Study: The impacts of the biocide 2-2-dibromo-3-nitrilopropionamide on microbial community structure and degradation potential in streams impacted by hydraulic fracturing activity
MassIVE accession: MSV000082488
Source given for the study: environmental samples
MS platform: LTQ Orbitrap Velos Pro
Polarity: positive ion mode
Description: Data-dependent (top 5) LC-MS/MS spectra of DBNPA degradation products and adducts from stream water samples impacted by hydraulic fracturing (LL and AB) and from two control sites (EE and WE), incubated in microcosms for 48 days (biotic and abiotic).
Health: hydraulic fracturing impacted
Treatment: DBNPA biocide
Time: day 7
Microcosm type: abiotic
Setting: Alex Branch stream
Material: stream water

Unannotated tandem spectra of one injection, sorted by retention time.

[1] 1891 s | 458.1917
196.133; 7 | 209.165; 7 | 227.176; 4 | 231.170; 5 | 322.212; 5 | 323.196; 14 | 341.207; 3 | 343.307; 100 | 344.310; 19 | 413.134; 6 | 421.317; 38 | 422.321; 8 | 439.328; 58 | 440.124; 4 | 440.275; 3 | 440.314; 12 | 440.331; 15 | 441.315; 5

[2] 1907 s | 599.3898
184.170; 27 | 216.123; 13 | 285.181; 5 | 298.201; 100 | 299.205; 7 | 302.196; 7 | 385.270; 39 | 459.270; 5 | 467.348; 7 | 499.301; 42

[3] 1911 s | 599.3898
184.170; 31 | 185.173; 5 | 202.108; 6 | 216.123; 52 | 217.127; 5 | 242.139; 4 | 285.181; 4 | 298.202; 100 | 299.205; 24 | 302.196; 27 | 303.200; 5 | 367.260; 6 | 385.270; 36 | 386.274; 11 | 424.306; 4 | 459.271; 15 | 460.274; 3 | 467.349; 24 | 468.352; 10 | 499.302; 92 | 500.305; 31

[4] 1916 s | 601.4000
184.170; 12 | 185.173; 8 | 202.108; 4 | 216.123; 60 | 217.126; 32 | 218.128; 6 | 242.139; 4 | 298.201; 19 | 299.205; 19 | 300.208; 9 | 302.196; 25 | 303.200; 25 | 304.202; 7 | 328.231; 3 | 368.263; 4 | 386.273; 5 | 387.276; 3 | 425.309; 5 | 459.270; 8 | 460.274; 24 | 461.276; 9 | 467.349; 9 | 468.352; 36 | 469.355; 17 | 499.301; 21 | 500.305; 100 | 501.307; 59

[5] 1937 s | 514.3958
337.212; 3 | 354.240; 3 | 375.767; 42 | 468.357; 7 | 469.335; 7 | 496.061; 4 | 496.094; 3 | 496.349; 100 | 497.333; 18

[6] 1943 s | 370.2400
120.024; 4 | 226.143; 4 | 226.159; 5 | 243.186; 4 | 255.170; 10 | 338.216; 18 | 350.066; 8 | 352.071; 100 | 352.222; 10 | 352.259; 4 | 353.208; 39

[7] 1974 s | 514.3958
149.996; 4 | 172.877; 5 | 189.088; 4 | 195.990; 5 | 211.095; 4 | 247.303; 4 | 285.251; 4 | 337.212; 8 | 362.660; 4 | 375.767; 26 | 437.941; 4 | 469.337; 15 | 483.134; 5 | 496.349; 100 | 496.981; 5 | 497.293; 5 | 497.330; 12

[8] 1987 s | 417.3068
105.064; 3 | 120.024; 26 | 120.978; 3 | 133.880; 3 | 145.049; 4 | 159.065; 4 | 174.010; 3 | 192.138; 10 | 202.107; 100 | 203.111; 65 | 209.165; 39 | 210.149; 9 | 216.123; 44 | 217.126; 40 | 226.191; 8 | 256.162; 3 | 285.189; 8 | 299.205; 4 | 309.254; 26 | 317.233; 8 | 318.896; 30 | 335.244; 76 | 336.907; 20 | 367.151; 4 | 372.070; 11 | 372.231; 10 | 399.311; 7

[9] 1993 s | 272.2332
120.024; 14 | 165.102; 4 | 190.994; 4 | 192.993; 3 | 193.139; 13 | 226.928; 5 | 227.147; 8 | 240.123; 70 | 244.203; 4 | 254.138; 4 | 255.170; 100

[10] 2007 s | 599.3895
184.171; 3 | 202.109; 8 | 216.125; 76 | 217.128; 9 | 242.140; 7 | 284.188; 3 | 298.203; 81 | 299.207; 18 | 302.198; 51 | 303.202; 10 | 324.219; 4 | 345.241; 4 | 385.272; 100 | 386.276; 27 | 411.288; 3 | 416.231; 80 | 417.234; 21 | 424.309; 10 | 467.351; 95 | 468.354; 39 | 499.305; 5 | 538.341; 15 | 539.344; 5

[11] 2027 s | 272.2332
120.024; 9 | 165.102; 13 | 201.102; 8 | 209.165; 6 | 226.192; 4 | 227.147; 5 | 227.175; 5 | 231.997; 4 | 240.124; 8 | 244.202; 16 | 250.155; 4 | 254.139; 3 | 254.186; 14 | 255.170; 100

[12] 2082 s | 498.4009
210.153; 4 | 241.156; 18 | 242.139; 4 | 244.204; 6 | 255.171; 8 | 258.184; 3 | 272.199; 5 | 337.214; 25 | 354.240; 31 | 355.224; 28 | 368.256; 4 | 370.235; 4 | 371.267; 23 | 372.251; 17 | 382.235; 17 | 445.194; 3 | 454.299; 4 | 454.349; 8 | 455.324; 5 | 463.294; 5 | 464.278; 7 | 471.322; 4 | 480.987; 4 | 481.100; 3 | 481.304; 100 | 481.340; 27 | 482.288; 42 | 482.344; 26

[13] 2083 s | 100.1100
50.908; 7 | 65.026; 6 | 72.068; 100 | 77.954; 7 | 84.912; 5 | 88.014; 7 | 96.052; 8

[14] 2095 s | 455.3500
209.165; 22 | 210.149; 4 | 210.168; 20 | 211.152; 3 | 226.191; 6 | 227.195; 6 | 336.228; 7 | 337.232; 19 | 418.326; 7 | 436.336; 100 | 437.339; 24 | 455.350; 60

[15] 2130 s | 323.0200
304.024; 100 | 305.027; 17 | 323.019; 35

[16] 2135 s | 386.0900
255.170; 5 | 323.196; 41 | 341.207; 20 | 350.066; 19 | 368.077; 100 | 368.218; 78 | 368.254; 5

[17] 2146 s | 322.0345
303.040; 5 | 304.024; 100 | 322.035; 24

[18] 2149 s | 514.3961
158.061; 4 | 189.880; 3 | 222.090; 4 | 223.980; 4 | 258.137; 4 | 265.981; 4 | 297.041; 6 | 309.295; 5 | 353.209; 8 | 370.235; 12 | 375.767; 6 | 383.237; 6 | 384.939; 5 | 387.297; 12 | 438.794; 4 | 450.313; 5 | 451.327; 5 | 460.505; 4 | 468.057; 6 | 469.334; 4 | 471.933; 3 | 486.367; 10 | 496.089; 19 | 496.168; 5 | 496.349; 56 | 496.979; 7 | 497.333; 100

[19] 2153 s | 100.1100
53.977; 7 | 59.956; 6 | 72.068; 100 | 76.991; 7 | 84.945; 6 | 89.916; 6 | 96.972; 6

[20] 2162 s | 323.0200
304.024; 100 | 305.027; 11 | 323.019; 38

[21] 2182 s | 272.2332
120.024; 6 | 221.170; 4 | 227.147; 3 | 240.123; 3 | 255.170; 100

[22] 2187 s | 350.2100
143.094; 7 | 243.147; 37 | 250.154; 100 | 263.162; 3 | 303.040; 6 | 304.024; 10 | 321.051; 22 | 322.035; 85 | 331.071; 5 | 350.207; 10

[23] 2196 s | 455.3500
209.165; 17 | 210.149; 4 | 210.168; 16 | 211.152; 4 | 226.191; 6 | 227.195; 6 | 336.228; 6 | 337.232; 18 | 418.326; 7 | 436.336; 100 | 437.339; 4 | 455.349; 83

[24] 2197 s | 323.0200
304.024; 100 | 305.027; 13 | 323.019; 40

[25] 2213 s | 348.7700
276.728; 13 | 285.241; 3 | 303.040; 13 | 321.051; 46 | 331.071; 10 | 339.251; 3 | 340.259; 100 | 340.761; 9

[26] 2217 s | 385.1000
120.024; 4 | 184.170; 4 | 193.138; 7 | 202.107; 4 | 210.149; 7 | 226.144; 4 | 234.178; 27 | 240.159; 7 | 255.172; 4 | 269.187; 3 | 284.185; 5 | 302.196; 6 | 314.712; 12 | 315.213; 5 | 334.728; 100 | 335.229; 37 | 350.064; 3 | 353.207; 18 | 366.061; 5 | 367.065; 3 | 367.092; 10 | 367.186; 4 | 367.221; 13 | 368.077; 32 | 368.219; 5 | 368.254; 6

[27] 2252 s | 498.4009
241.156; 4 | 242.140; 5 | 244.203; 6 | 245.206; 4 | 255.171; 5 | 272.198; 4 | 337.214; 23 | 338.217; 7 | 354.240; 18 | 355.225; 17 | 356.248; 3 | 368.219; 4 | 371.266; 4 | 372.251; 18 | 372.307; 8 | 382.235; 13 | 454.293; 3 | 471.376; 14 | 481.304; 30 | 481.337; 24 | 481.363; 23 | 482.288; 10 | 482.344; 100

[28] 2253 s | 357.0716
114.091; 11 | 120.024; 4 | 224.128; 4 | 226.144; 35 | 242.139; 100 | 337.212; 4 | 338.216; 48 | 339.214; 30 | 339.231; 43 | 340.045; 9 | 347.754; 4 | 348.257; 14

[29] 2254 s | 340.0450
210.149; 13 | 227.175; 7 | 275.720; 14 | 276.222; 6 | 276.728; 36 | 322.035; 100 | 322.249; 3 | 330.246; 11 | 330.749; 5 | 331.254; 28

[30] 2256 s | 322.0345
175.002; 3 | 304.024; 100 | 305.027; 5 | 322.034; 60
